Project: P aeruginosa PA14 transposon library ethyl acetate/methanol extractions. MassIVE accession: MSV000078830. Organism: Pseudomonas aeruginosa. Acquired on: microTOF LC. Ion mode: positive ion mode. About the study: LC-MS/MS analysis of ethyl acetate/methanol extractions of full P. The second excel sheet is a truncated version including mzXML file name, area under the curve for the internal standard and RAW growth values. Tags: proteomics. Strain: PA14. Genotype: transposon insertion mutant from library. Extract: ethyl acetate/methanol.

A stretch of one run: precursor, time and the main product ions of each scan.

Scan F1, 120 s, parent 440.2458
167.0802	361
181.1016	157
183.1550	261
184.1066	341
196.0591	328
197.1272	178
199.1132	214
211.1405	351
212.1032	999
213.0922	447
214.0998	145
215.1418	155
227.1016	212
229.1531	349
230.1154	426
286.1667	175
326.1896	145
327.1738	307

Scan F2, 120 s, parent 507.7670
70.0613	191
101.0693	222
136.0723	178
159.0916	286
191.0815	344
197.1325	191
213.1296	216
215.1388	258
217.1203	999
226.1085	169
266.1298	230
314.1737	755
342.1868	183
345.1679	203
363.1788	233
364.1719	189
473.2271	452
474.2109	455

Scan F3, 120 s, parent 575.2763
120.0797	310
185.0950	122
215.1416	305
217.1322	831
226.1255	228
227.1115	115
230.1167	135
231.1137	274
234.1143	341
245.1282	569
246.1380	120
313.1478	120
331.1581	699
332.1591	202
342.1926	115
428.2101	999
429.2199	207
470.2392	159

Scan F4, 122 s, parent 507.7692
110.0706	306
155.0920	275
181.0961	177
191.0811	305
217.1184	999
235.1193	186
237.1197	147
266.1248	504
300.1460	145
314.1721	902
328.1756	220
345.1708	228
346.1570	300
363.1776	410
473.2241	186
474.2109	387
475.2125	157
491.2348	192

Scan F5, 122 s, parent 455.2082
100.0721	88
132.0649	101
155.0813	88
169.1266	99
195.0774	168
197.0678	120
197.1273	141
208.1080	96
211.1502	88
215.1394	999
216.1379	245
227.1038	186
229.1215	112
230.0775	155
241.0901	99
281.1056	91
303.1854	93
443.1799	96

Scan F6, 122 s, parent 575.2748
120.0753	267
195.1130	127
198.1251	132
213.0970	148
214.0905	135
215.1380	389
216.0986	288
217.1326	980
226.1221	333
230.1172	412
231.1182	307
244.1328	314
245.1315	373
314.1384	196
323.1680	238
331.1615	999
428.2165	864
429.2136	238

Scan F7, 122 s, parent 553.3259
147.0789	53
183.1472	159
201.1240	25
211.1446	246
212.1138	81
213.1134	38
215.1401	26
227.1012	49
229.1524	41
244.1298	999
245.1274	162
282.2142	26
309.1488	27
310.2042	76
314.1711	57
327.1667	39
328.1926	25
525.2202	26

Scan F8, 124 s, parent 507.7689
110.0724	237
155.0925	139
191.0823	284
208.1127	130
209.0950	146
217.1183	916
237.1163	439
266.1274	495
314.1698	999
315.1777	157
328.1774	225
328.6869	134
337.1989	155
345.1678	239
346.1560	174
363.1798	373
473.2278	134
474.2100	348

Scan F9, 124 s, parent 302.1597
70.0626	910
72.0806	310
84.0434	300
86.0976	390
98.0576	182
119.0475	214
130.0480	491
136.0756	635
137.0684	172
147.0744	415
148.0804	265
169.1316	712
197.1302	999
227.1052	284
233.1270	919
234.1313	326
244.1307	839
245.1373	377

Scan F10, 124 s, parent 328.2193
70.0639	140
72.0778	57
86.0942	81
98.0610	59
181.1002	154
183.1474	203
184.1534	73
199.1042	83
207.0984	67
208.1068	150
213.1275	264
215.1388	280
217.1194	99
229.1550	999
230.1584	103
276.1696	62
321.1907	70
322.1780	95

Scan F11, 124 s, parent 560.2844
86.0941	46
140.0704	53
168.0663	36
185.0928	53
199.1065	24
203.1039	294
204.1051	32
217.1185	999
218.1235	74
219.1183	35
231.0988	689
232.1028	64
244.1304	28
245.1128	39
330.2039	47
344.1778	23

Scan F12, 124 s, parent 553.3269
147.0759	193
169.1277	38
183.1479	121
197.1259	24
211.1440	183
212.1045	107
217.1206	25
226.1181	25
227.1006	64
229.1521	49
244.1299	999
245.1351	114
310.2137	30
322.1082	21
327.1694	53
343.1967	25
553.3270	28

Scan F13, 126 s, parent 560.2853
70.0639	33
86.0914	44
140.0732	32
159.0755	31
168.0596	65
185.0962	68
203.1027	290
204.1064	51
217.1182	999
218.1244	76
231.0964	543
233.1049	30
243.1324	29
244.1262	39
245.1202	68
330.2045	47
344.1809	38
350.2054	42

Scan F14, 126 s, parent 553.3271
70.0637	22
147.0775	66
183.1491	116
184.1106	39
196.0591	26
211.1439	240
212.1053	58
227.1008	31
228.1087	29
229.1499	31
244.1295	999
245.1295	85
310.2090	23
327.1692	54
440.2437	26
553.3331	29

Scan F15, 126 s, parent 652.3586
181.0993	50
207.1005	44
208.1099	168
211.1457	34
217.1182	261
276.1759	72
294.1740	47
314.1715	999
315.1750	143
321.1926	86
322.1794	120
339.2015	239
340.2084	57
419.2280	57
427.2473	47
428.2562	33
634.3529	104
652.3583	72

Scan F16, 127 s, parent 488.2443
70.0622	387
120.0838	280
136.0747	258
147.0746	369
148.0598	170
183.1391	240
201.1115	181
211.1389	258
212.0993	188
213.1204	236
215.1270	184
217.1349	999
233.1249	291
244.1304	837
245.1178	734
279.1443	166
341.1840	840
342.1892	328

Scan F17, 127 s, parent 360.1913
70.0667	117
86.0933	221
103.0591	88
104.0515	113
105.0487	144
126.0551	88
152.1032	88
180.1080	99
181.0590	196
183.1103	219
197.1304	171
199.0683	176
201.1191	99
229.1535	999
230.1631	257
250.1000	99
269.1486	110
294.1747	95

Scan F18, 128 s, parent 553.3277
70.0610	42
147.0769	117
169.1346	33
183.1489	119
197.1267	21
211.1447	210
212.1395	28
227.1011	57
244.1305	999
245.1312	89
292.2013	24
310.2103	49
343.1985	25
440.2533	20

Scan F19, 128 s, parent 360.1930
70.0642	181
86.0956	62
136.0575	41
156.0989	43
169.0761	46
170.0556	43
183.0713	62
183.1615	56
209.0623	68
211.0423	43
213.1280	79
215.1176	65
217.1323	54
229.1579	999
230.1535	110
232.0804	73
263.1485	44
264.1525	43

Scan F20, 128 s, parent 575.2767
70.0633	106
120.0825	159
126.0551	143
195.1105	115
198.1193	102
215.1363	129
216.0970	90
217.1303	999
218.1344	102
226.1139	192
227.1234	135
245.1297	422
313.1367	95
331.1631	480
332.1566	182
341.1794	163
428.2130	899
429.2182	151

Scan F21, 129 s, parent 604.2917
116.0703	173
136.0740	531
169.1332	340
183.1476	167
197.1324	945
227.1050	859
229.1536	406
233.1294	623
244.1300	832
245.1248	364
261.1228	853
326.1736	695
327.1769	155
342.1878	176
360.1945	999
407.1986	224
441.2330	453
489.2292	656

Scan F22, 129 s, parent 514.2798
70.0613	156
155.0828	383
159.0762	287
169.1341	168
183.1514	119
187.0716	333
197.1265	266
217.1229	120
229.1537	124
243.1355	324
254.1449	163
261.1422	200
284.1248	940
285.1206	142
302.1360	124
318.1634	214
415.2184	999
416.2230	262

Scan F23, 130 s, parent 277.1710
70.0628	960
84.0426	417
86.0938	750
98.0588	309
100.0749	90
130.0498	453
137.0704	171
147.0760	197
165.1392	183
167.1496	88
169.1330	667
183.1507	896
184.1554	97
197.1274	135
211.1438	999
227.1024	191
244.1301	136
264.2070	220

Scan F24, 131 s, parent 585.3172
101.0680	140
118.0847	148
183.1496	219
195.0780	164
198.1224	231
211.1452	331
212.1034	135
226.1191	999
241.0851	128
258.1070	182
339.1988	180
355.1633	238
357.1763	267
375.1847	146
455.2169	163
468.2478	152
472.2389	741
473.2407	193

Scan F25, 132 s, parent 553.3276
70.0634	114
136.0764	55
147.0730	136
169.1307	61
183.1507	224
197.1281	46
211.1436	382
212.1043	57
213.1237	67
227.1079	50
229.1568	253
230.1133	48
244.1290	999
245.1272	160
309.1472	53
325.1909	155
326.1998	57
343.1940	124

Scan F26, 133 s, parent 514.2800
70.0640	196
116.0702	189
155.0797	746
159.0775	223
169.1291	314
187.0740	300
197.1282	415
198.1250	408
229.1581	510
243.1364	523
256.1269	206
284.1235	999
302.1290	354
314.1670	175
369.1945	368
415.2189	688
416.2242	263
419.1889	321

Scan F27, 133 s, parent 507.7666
110.0723	185
181.0950	204
213.1244	323
217.1161	999
223.1184	293
226.1181	211
237.1180	287
244.1694	382
249.0992	198
266.1236	452
312.2032	356
314.1745	639
315.1660	185
346.1507	320
363.1797	369
380.1710	224
473.2254	224
474.2064	485

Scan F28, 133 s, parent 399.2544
70.0630	139
110.0667	34
113.0751	36
122.0722	27
152.9927	25
155.0891	44
163.1205	29
171.1132	29
183.1455	133
213.0844	30
220.1060	25
226.1372	24
227.0296	26
229.1529	999
230.1565	66
231.1588	74
266.1226	44
270.1324	32

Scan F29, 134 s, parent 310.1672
70.0644	333
84.0798	364
98.0585	86
104.0507	255
120.0802	594
121.0861	51
125.0712	64
129.1010	168
130.0870	100
147.1137	512
148.1069	53
153.1000	57
181.1067	50
209.1286	71
217.1334	507
226.1551	118
244.1650	999
300.1720	99

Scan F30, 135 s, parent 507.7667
70.0619	291
180.1134	185
183.1490	291
191.0804	295
208.1066	327
215.1377	185
217.1176	999
218.1206	240
244.1629	432
246.1222	242
266.1233	356
312.1850	190
314.1667	640
346.1532	358
363.1783	512
474.2145	301
475.2166	251
491.2383	272
